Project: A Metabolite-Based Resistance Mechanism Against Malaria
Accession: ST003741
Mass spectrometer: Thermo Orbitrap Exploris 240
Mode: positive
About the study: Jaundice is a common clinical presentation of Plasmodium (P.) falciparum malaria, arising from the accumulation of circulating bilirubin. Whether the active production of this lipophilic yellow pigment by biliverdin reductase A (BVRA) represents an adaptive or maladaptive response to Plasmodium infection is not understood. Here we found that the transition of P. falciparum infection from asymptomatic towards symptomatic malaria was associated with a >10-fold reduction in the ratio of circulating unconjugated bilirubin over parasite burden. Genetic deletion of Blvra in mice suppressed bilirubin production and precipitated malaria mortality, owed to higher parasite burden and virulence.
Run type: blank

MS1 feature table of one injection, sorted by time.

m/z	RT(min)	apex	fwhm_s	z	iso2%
135.0788	1.50	1.8e4	14	-	-
144.0765	1.50	1.8e4	17	-	-
206.1899	1.50	1.6e4	120	-	-
388.2686	1.50	1.6e4	29	-	-
324.2375	1.50	1.5e4	61	-	-
410.3468	1.50	1.2e4	8	-	-
502.3152	1.50	1.0e4	5	-	-
142.0972	1.51	4.3e4	24	-	-
86.0836	1.51	4.3e4	10	-	-
204.0871	1.51	2.9e4	275	-	-
84.0635	1.51	2.4e4	12	-	-
190.9569	1.51	1.9e4	11	-	-
494.8105	1.51	1.5e4	14	-	-
100.0390	1.51	1.5e4	16	-	-
397.3782	1.51	1.3e4	22	-	-
686.1994	1.51	1.2e4	39	-	-
364.3415	1.53	6.5e4	39	1	-
124.0390	1.53	3.0e4	263	-	-
420.2584	1.53	1.6e4	21	-	-
410.2740	1.53	1.4e4	5	-	-
448.2897	1.53	1.4e4	28	-	-
350.2166	1.53	1.2e4	24	-	-
498.3989	1.53	1.2e4	12	-	-
341.2428	1.54	1.0e5	6	1	-
223.9880	1.54	7.6e4	241	-	-
94.0649	1.54	7.3e4	6	-	-
404.3110	1.54	4.7e4	4	-	-
254.1593	1.54	4.1e4	11	-	-
325.2478	1.54	2.7e4	18	-	-
330.2634	1.54	1.7e4	61	-	-
188.2005	1.54	1.6e4	5	-	-
178.1587	1.54	1.6e4	74	-	-
253.1642	1.54	1.5e4	37	-	-
401.2616	1.54	1.4e4	8	-	-
174.1121	1.54	1.2e4	6	-	-
310.2301	1.54	1.1e4	206	-	-
300.2528	1.54	9.8e3	7	-	-
316.2112	1.56	6.6e4	4	-	-
89.0594	1.56	5.2e4	4	-	-
222.1484	1.56	4.9e4	6	-	-
